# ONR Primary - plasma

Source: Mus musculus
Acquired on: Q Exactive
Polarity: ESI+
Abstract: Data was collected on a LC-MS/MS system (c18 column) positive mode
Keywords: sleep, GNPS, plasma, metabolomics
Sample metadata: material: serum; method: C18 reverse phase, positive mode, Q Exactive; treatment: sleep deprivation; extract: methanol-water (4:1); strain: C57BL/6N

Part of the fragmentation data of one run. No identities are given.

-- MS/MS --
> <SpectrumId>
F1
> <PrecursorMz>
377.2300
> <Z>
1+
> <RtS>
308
106.1297;2,
148.0757;3,
154.1931;3,
157.0774;3,
203.0367;3,
236.0007;3,
253.1934;2,
313.1316;4,
377.2308;100

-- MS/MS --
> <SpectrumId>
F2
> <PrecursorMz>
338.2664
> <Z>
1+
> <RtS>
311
55.0547;2,
73.1007;2,
85.0477;2,
95.0854;3,
109.1012;2,
117.0702;2,
135.1163;3,
161.1617;2,
274.0038;3,
320.2254;4,
338.2686;100

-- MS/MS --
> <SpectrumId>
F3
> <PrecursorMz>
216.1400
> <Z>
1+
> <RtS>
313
56.9652;3,
92.9000;13,
95.0854;4,
133.9267;67,
134.9539;6,
151.9375;100,
152.9645;5,
157.0260;6,
165.9535;5,
169.9489;5,
173.0827;2,
174.9537;44,
175.1120;4,
216.1388;19

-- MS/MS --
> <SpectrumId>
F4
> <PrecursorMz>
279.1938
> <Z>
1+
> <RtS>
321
67.0545;60,
69.0703;28,
81.0700;84,
83.0492;30,
83.0857;23,
93.0699;35,
95.0854;100,
107.0855;33,
109.1011;64,
111.0440;79,
121.1010;45,
123.1168;23,
135.1165;25,
279.1935;99

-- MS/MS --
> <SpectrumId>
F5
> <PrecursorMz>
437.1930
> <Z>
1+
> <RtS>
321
199.7909;1,
335.9828;2,
386.2693;3,
387.2736;2,
418.2958;25,
419.2982;16,
437.1940;100

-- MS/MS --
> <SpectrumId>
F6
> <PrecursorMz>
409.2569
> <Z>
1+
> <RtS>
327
58.9349;2,
69.0339;4,
69.0700;2,
113.0143;3,
172.8185;3,
219.0567;3,
345.0519;3,
346.6850;2,
351.1623;3,
369.1706;4,
409.2557;100

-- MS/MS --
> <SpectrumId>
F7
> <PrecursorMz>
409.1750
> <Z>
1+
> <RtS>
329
50.9495;1,
69.0337;3,
137.8737;1,
351.1631;5,
365.7504;2,
367.1819;2,
402.2539;2,
409.1748;100

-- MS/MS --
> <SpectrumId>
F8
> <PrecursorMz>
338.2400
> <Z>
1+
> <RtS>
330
67.0544;5,
72.9375;6,
79.0544;4,
84.9593;6,
119.0850;5,
171.1166;4,
232.9275;7,
272.7546;4,
297.1135;93,
298.1166;4,
315.1246;95,
316.1264;5,
319.2249;9,
338.2362;100

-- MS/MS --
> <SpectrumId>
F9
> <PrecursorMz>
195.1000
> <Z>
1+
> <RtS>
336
71.9521;6,
72.9373;17,
90.9476;4,
95.0490;6,
111.9682;2,
112.9666;3,
112.9783;2,
113.9636;100,
127.9792;3,
131.9741;31,
135.0439;3,
154.9901;21,
167.0701;6

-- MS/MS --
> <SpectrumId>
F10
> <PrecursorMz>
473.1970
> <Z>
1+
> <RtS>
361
136.9310;16,
154.9416;30,
172.9521;26,
190.9625;5,
192.9566;7,
210.9677;27,
228.9784;19,
233.9836;5,
319.1942;38,
337.2049;23,
360.2201;10,
399.1598;8,
455.1863;47,
473.1972;100

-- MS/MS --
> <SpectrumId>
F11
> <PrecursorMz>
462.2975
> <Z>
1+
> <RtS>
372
67.0545;21,
69.0337;9,
78.9135;8,
81.0700;22,
83.0861;11,
90.0020;8,
95.0858;15,
96.0810;8,
109.1012;16,
290.2846;100,
308.2943;97,
309.2981;12,
444.2885;40,
462.3037;65

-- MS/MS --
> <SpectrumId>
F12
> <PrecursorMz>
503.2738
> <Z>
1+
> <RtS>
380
467.2979;100,
468.3007;15,
503.2724;14

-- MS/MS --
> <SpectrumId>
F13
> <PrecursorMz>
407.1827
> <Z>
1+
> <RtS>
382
95.0853;2,
129.0532;2,
210.0647;2,
236.1619;2,
241.1463;2,
323.1313;6,
325.1456;40,
341.1437;3,
343.1564;46,
344.1588;2,
357.1718;2,
366.1717;19,
384.1590;7,
407.1830;100

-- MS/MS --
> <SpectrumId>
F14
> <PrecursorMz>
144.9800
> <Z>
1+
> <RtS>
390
62.9294;23,
81.0145;3,
103.9555;13,
121.9661;100,
122.0191;5,
135.9818;3,
144.9821;22

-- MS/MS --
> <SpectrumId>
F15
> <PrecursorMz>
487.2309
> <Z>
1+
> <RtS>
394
142.9385;14,
176.9923;1,
367.2815;5,
373.0562;1,
401.1668;2,
407.2727;2,
419.1770;1,
443.2531;2,
487.2311;100

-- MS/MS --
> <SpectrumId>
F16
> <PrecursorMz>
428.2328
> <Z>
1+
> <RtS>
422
112.9908;3,
131.0016;4,
267.1625;14,
285.1733;100,
286.1766;7,
303.1838;54,
304.1869;5,
308.1891;22,
326.2004;10,
341.2003;22,
349.2157;3,
359.2106;3,
382.2276;5,
387.2054;31

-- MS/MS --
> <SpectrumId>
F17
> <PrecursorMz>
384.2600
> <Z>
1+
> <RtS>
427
81.0336;2,
81.0701;3,
84.9599;3,
97.1010;2,
166.9862;2,
343.2222;19,
344.1447;3,
344.2225;3,
348.2871;100,
349.2386;2,
349.2914;11,
361.2290;3

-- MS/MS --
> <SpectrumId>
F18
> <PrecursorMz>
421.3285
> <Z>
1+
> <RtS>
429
71.0857;2,
85.1013;2,
89.0596;3,
124.9524;6,
321.2096;65,
322.2130;8,
338.2081;2,
339.2207;100,
340.2243;9,
356.2182;7,
357.2307;28,
362.2364;13,
380.2472;18,
421.3334;12

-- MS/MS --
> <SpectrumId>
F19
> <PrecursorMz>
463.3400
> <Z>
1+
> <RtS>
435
67.0547;3,
69.0339;4,
81.0702;3,
83.0493;3,
95.0853;2,
123.1162;3,
351.2180;2,
363.2204;17,
381.2312;100,
382.2347;11,
399.2416;85,
400.2457;9,
413.2582;3,
422.2576;36

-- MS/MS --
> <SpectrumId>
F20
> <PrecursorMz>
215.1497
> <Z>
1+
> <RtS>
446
123.9547;10,
131.9299;11,
132.9550;30,
133.9274;65,
149.9405;13,
150.9413;12,
150.9656;41,
151.9382;100,
163.1162;18,
172.1222;13,
173.9816;20,
174.1221;43,
174.9545;46,
183.1274;38

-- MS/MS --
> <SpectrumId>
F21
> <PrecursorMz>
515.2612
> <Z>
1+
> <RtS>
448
79.9333;2,
133.1013;3,
142.9387;10,
185.0909;2,
345.9922;3,
395.3110;4,
515.2619;100

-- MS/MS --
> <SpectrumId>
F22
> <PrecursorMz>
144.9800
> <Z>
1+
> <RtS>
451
62.9294;24,
103.9555;19,
121.9660;100,
131.9616;2,
144.9820;17

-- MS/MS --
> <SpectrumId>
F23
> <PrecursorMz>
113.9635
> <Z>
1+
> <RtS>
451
62.0241;9,
71.0293;82,
72.9374;17,
78.0370;5,
80.0345;8,
81.9959;33,
82.9944;7,
83.0602;4,
90.9477;6,
91.0011;100,
91.9995;17,
94.0450;16,
98.0089;8,
113.9635;6

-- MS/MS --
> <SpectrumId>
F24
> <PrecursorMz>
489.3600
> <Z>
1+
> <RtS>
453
56.8927;5,
90.9765;13,
101.9661;6,
105.0699;40,
303.2290;12,
343.2211;10,
346.2685;6,
369.2086;14,
384.8586;7,
419.1693;8,
451.3020;88,
452.3050;24,
471.3469;11,
489.3571;100

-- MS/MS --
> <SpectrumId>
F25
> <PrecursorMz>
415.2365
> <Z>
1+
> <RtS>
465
119.0857;5,
295.1937;27,
313.2045;100,
314.2089;7,
331.2148;27,
336.2209;21,
354.2383;7,
369.2310;11,
373.1777;15,
374.1729;44,
374.3029;9,
375.1740;6,
376.3198;7,
377.2479;4

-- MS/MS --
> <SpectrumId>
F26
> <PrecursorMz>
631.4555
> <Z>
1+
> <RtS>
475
59.0496;9,
89.0597;5,
300.8373;4,
353.2310;12,
442.9177;5,
465.1334;6,
472.8411;5,
631.4548;100

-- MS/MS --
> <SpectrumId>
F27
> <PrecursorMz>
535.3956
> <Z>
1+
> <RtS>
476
67.0544;3,
81.0700;3,
95.0856;3,
219.1356;3,
339.2506;100,
340.2532;11,
516.7250;2,
535.4006;31

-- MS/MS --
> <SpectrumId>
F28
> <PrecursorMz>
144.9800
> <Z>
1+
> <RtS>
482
62.9294;23,
103.9555;21,
121.9660;100,
131.9616;2,
144.9820;14

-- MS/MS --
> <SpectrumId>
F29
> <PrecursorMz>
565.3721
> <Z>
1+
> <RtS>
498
59.0495;8,
67.0544;7,
71.0860;6,
81.0699;11,
275.1068;6,
298.7152;7,
340.2542;6,
340.6785;7,
406.0457;8,
515.0005;8,
565.3688;100

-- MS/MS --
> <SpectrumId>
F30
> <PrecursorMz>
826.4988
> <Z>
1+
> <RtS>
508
59.0496;5,
62.9821;6,
88.9974;32,
162.9067;10,
329.2423;100,
330.2461;8,
429.1662;4,
432.1917;19,
446.1687;9,
450.2015;4,
461.1962;3,
476.2153;4,
826.5023;15

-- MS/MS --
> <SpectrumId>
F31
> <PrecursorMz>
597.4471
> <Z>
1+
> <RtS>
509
57.0703;6,
58.9133;5,
59.0497;13,
81.0702;9,
95.0854;12,
98.9359;7,
109.1014;8,
109.9695;6,
164.1518;7,
388.0724;7,
548.1108;7,
562.2027;7,
579.4399;11,
597.4471;100

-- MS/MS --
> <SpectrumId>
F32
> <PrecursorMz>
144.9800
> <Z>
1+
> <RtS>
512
62.9294;22,
103.9555;23,
121.9660;100,
131.9616;3,
144.9820;15

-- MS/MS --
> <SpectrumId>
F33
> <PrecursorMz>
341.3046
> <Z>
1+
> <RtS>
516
57.0339;21,
57.0703;82,
67.0545;8,
69.0702;17,
71.0858;62,
81.0701;24,
83.0856;18,
85.1013;37,
95.0856;31,
97.1012;21,
109.1012;27,
123.1165;14,
299.3133;15,
341.3077;100

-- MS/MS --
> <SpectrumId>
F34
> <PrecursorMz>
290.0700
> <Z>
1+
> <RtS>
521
121.9658;13,
125.9972;16,
139.9227;6,
150.9928;6,
163.0176;15,
166.9703;13,
222.0007;12,
247.0322;7,
265.0420;23,
267.0320;6,
267.0583;100,
268.0590;4,
288.0580;5,
290.0743;42

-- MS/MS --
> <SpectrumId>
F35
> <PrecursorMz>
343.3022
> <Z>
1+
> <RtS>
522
57.0703;3,
69.0701;2,
71.0857;3,
75.0263;60,
80.9478;3,
83.0856;3,
93.0366;100,
95.0857;4,
97.1012;3,
109.1013;7,
116.0526;37,
283.2633;10,
297.8920;3,
343.3038;8

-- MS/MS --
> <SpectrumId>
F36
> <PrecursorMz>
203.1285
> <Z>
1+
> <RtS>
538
72.9373;8,
90.9476;2,
113.9636;100,
127.9792;3,
131.9742;29,
154.9901;31

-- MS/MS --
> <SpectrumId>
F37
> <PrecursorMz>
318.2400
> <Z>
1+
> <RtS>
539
57.9747;5,
65.9740;6,
135.9265;8,
167.0057;7,
193.8274;7,
253.8608;11,
276.8765;10,
295.0894;15,
318.2402;100

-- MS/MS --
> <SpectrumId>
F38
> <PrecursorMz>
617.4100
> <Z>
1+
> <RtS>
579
170.9950;23,
174.9897;45,
181.0529;14,
185.0111;55,
189.0055;100,
191.0010;16,
199.0265;53,
203.0205;56,
212.0217;25,
213.0419;20,
226.0372;17,
253.0733;15,
337.1666;16,
617.4042;15

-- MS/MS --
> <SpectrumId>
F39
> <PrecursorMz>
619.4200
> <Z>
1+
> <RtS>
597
59.0496;23,
131.0004;10,
170.9953;27,
174.9898;39,
185.0103;52,
189.0054;100,
199.0271;50,
203.0209;50,
212.0219;14,
213.0426;23,
226.0370;12,
267.0887;9,
337.1683;10,
619.4207;12

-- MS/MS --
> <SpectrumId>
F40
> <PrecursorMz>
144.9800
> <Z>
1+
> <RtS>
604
62.9294;20,
103.9555;14,
121.9661;100,
135.9818;3,
144.9821;25

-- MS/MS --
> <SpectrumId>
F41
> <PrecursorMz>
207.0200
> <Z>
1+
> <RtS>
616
115.9641;100,
116.9725;4,
129.9797;3,
133.9747;20,
156.9908;20,
165.9910;6,
184.0016;8,
207.0176;5

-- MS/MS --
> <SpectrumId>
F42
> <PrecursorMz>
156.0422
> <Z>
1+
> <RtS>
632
73.9538;4,
74.0967;18,
74.9378;19,
91.0006;10,
92.9479;4,
112.0521;3,
113.9637;3,
114.0167;8,
115.9641;54,
116.9719;3,
130.0629;12,
132.9904;8,
133.9748;13,
156.0422;100

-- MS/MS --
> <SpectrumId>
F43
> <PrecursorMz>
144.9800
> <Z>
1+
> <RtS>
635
62.9295;22,
103.9555;15,
121.9661;100,
135.9818;2,
144.9821;21

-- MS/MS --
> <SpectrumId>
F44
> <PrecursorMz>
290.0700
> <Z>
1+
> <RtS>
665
82.0142;5,
87.0491;5,
115.9638;7,
119.0294;6,
121.9110;6,
125.9969;9,
151.1231;8,
163.0172;10,
265.0441;23,
267.0585;100,
275.0464;5

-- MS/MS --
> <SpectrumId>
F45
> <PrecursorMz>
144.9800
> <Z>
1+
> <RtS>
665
62.9295;22,
103.9556;17,
121.9662;100,
144.9822;19

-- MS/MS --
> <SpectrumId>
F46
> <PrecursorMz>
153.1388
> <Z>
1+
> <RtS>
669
83.0479;24,
88.0043;36,
89.0020;100,
97.0096;15,
98.0072;33,
100.0147;17,
101.0115;15,
109.0151;29,
110.0126;14,
111.0202;34,
112.0179;100,
116.9721;15,
117.9595;19,
153.1386;19

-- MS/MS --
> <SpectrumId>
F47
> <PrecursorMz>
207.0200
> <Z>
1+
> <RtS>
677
115.9640;100,
116.9725;4,
129.9796;3,
133.9746;21,
138.9799;2,
156.9906;21,
165.9909;6,
184.0014;9,
207.0176;5

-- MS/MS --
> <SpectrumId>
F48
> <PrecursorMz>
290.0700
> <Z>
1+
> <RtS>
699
125.9973;10,
139.9219;4,
150.8721;4,
150.9934;6,
163.0177;5,
166.9697;7,
222.0010;5,
265.0424;21,
267.0585;100,
288.0594;5

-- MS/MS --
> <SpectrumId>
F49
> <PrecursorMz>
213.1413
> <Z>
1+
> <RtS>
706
109.0759;6,
129.0477;11,
131.0272;3,
145.0427;16,
148.9770;8,
162.9927;30,
179.1000;3,
186.0085;7,
190.9873;11,
191.0237;100,
195.1311;9,
197.1102;5,
205.0395;4,
213.1414;41

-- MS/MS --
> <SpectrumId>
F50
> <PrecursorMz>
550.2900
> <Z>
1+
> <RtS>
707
90.9766;100,
120.9659;9,
158.9639;50,
164.0077;2,
226.9514;35,
277.9118;3,
278.9132;2,
350.2451;2

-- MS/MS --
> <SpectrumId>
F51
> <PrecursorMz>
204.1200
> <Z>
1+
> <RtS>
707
62.9294;8,
103.9554;16,
113.9636;6,
121.9660;100,
135.9816;2,
138.9926;2,
139.9766;16,
144.9820;37,
162.9926;33,
181.0031;63,
182.0068;2,
190.9986;5,
195.0186;2
